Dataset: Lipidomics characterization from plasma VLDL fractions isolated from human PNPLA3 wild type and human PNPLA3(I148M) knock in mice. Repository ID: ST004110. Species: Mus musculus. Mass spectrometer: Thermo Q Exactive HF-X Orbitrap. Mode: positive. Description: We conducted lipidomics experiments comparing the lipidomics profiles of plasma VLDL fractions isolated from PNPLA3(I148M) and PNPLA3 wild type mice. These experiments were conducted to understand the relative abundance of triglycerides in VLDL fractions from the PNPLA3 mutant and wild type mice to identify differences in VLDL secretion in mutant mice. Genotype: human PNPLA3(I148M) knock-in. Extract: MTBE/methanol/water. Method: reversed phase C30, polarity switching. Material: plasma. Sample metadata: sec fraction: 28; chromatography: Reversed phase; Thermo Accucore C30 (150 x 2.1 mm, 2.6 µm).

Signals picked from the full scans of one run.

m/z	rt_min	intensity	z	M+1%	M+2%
870.5539	14.55	6.2e5	-	-	-
787.0076	14.56	1.0e6	-	-	-
876.5701	14.56	7.9e5	-	-	-
786.1765	14.56	7.2e5	1	48	-
785.7813	14.56	4.6e5	-	-	-
787.4458	14.56	4.5e5	-	-	-
584.4738	14.56	4.1e5	-	-	-
840.0699	14.56	3.3e5	-	-	-
806.0763	14.58	1.0e6	-	-	-
882.6094	14.58	3.2e5	-	-	-
793.2717	14.58	2.8e5	-	-	-
924.6405	14.59	4.9e5	-	-	-
395.3526	14.59	2.8e5	-	-	-
871.5581	14.61	3.4e5	-	-	-
944.5574	14.61	3.0e5	-	-	-
224.9460	14.64	4.0e5	-	-	-
627.5346	14.64	2.9e5	-	-	-
790.5361	14.65	5.3e5	1	65	-
242.0349	14.66	2.1e5	-	-	-
301.1621	14.66	2.1e5	-	-	-
752.5219	14.68	3.6e5	-	-	-
789.6818	14.69	1.2e6	1	49	-
875.7571	14.69	2.6e5	-	-	-
717.6148	14.69	2.0e5	-	-	-
773.6889	14.71	1.1e6	-	-	-
1043.9376	14.71	3.3e5	-	-	-
761.6916	14.71	3.1e5	-	-	-
288.2533	14.71	2.7e5	-	-	-
477.4785	14.71	2.4e5	-	-	-
740.5793	14.71	2.1e5	-	-	-
522.5082	14.71	1.9e5	-	-	-
343.1540	14.71	1.8e5	-	-	-
637.6252	14.71	1.8e5	-	-	-
794.5700	14.72	3.1e5	1	68	-
1068.9436	14.72	2.9e5	-	-	-
730.6634	14.72	2.5e5	-	-	-
560.5254	14.72	2.2e5	-	-	-
1027.9144	14.74	7.3e5	1	81	40
647.5597	14.74	4.4e5	1	48	-
615.4881	14.74	2.7e5	-	-	-
208.0395	14.74	2.3e5	-	-	-
1067.9463	14.74	2.1e5	-	-	-
684.5572	14.75	2.5e5	-	-	-
1021.8321	14.77	3.9e5	1	80	-
1042.9282	14.77	3.7e5	-	-	-
1003.8423	14.77	2.2e5	-	-	-
1041.9290	14.78	3.1e5	-	-	-
211.1806	14.78	1.9e5	-	-	-
771.6395	14.80	6.3e5	1	58	-
332.1492	14.80	3.2e5	-	-	-
987.8953	14.81	2.9e5	-	-	-
229.1661	14.81	1.7e5	-	-	-
280.1762	14.81	1.7e5	-	-	-
761.6742	14.84	2.0e5	-	-	-
277.0694	14.84	1.8e5	-	-	-
1004.8464	14.84	1.8e5	-	-	-
748.5863	14.86	8.8e5	1	43	-
752.5601	14.86	4.1e5	1	69	-
932.6234	14.86	2.5e5	1	76	-
766.5372	14.87	3.5e5	-	-	-
211.0928	14.90	2.0e5	-	-	-
255.1065	14.90	1.7e5	-	-	-
745.6227	14.91	6.5e5	1	41	-
846.6387	14.93	4.4e5	1	80	-
709.6137	14.95	6.0e5	-	-	-
261.0659	14.95	4.8e5	-	-	-
802.5759	14.96	5.6e5	1	59	-
862.6329	14.96	5.5e5	1	60	-
1069.9441	14.96	2.3e5	-	-	-
736.6416	14.96	1.9e5	-	-	-
409.2550	14.96	1.7e5	-	-	-
549.5366	14.97	3.8e5	-	-	-
812.6898	14.97	3.5e5	-	-	-
858.5989	14.97	2.2e5	-	-	-
203.4066	14.99	2.8e5	-	-	-
248.1354	14.99	1.8e5	-	-	-
758.2230	15.00	1.1e6	1	70	59
203.1498	15.00	8.8e5	-	-	-
203.1559	15.00	5.7e5	2	19	-
203.4005	15.00	4.2e5	-	-	-
241.1296	15.00	2.3e5	-	-	-
796.5843	15.00	2.2e5	-	-	-
745.5942	15.02	6.2e5	-	-	-
723.5225	15.02	1.9e5	-	-	-
532.5303	15.02	1.9e5	-	-	-
745.6568	15.03	1.1e6	1	49	11
797.6595	15.03	6.6e5	1	61	-
759.6731	15.03	4.5e5	-	-	-
743.6780	15.03	2.8e5	-	-	-
761.6873	15.03	2.6e5	-	-	-
425.7855	15.03	2.2e5	-	-	-
859.7614	15.03	2.1e5	-	-	-
771.6092	15.03	2.0e5	-	-	-
267.1571	15.03	1.7e5	-	-	-
798.5421	15.05	7.8e5	1	41	-
274.2740	15.05	7.4e5	-	-	-
774.6897	15.05	5.4e5	-	-	-
735.6380	15.05	3.5e5	-	-	-
785.6890	15.05	2.9e5	-	-	-
765.7206	15.05	2.0e5	-	-	-
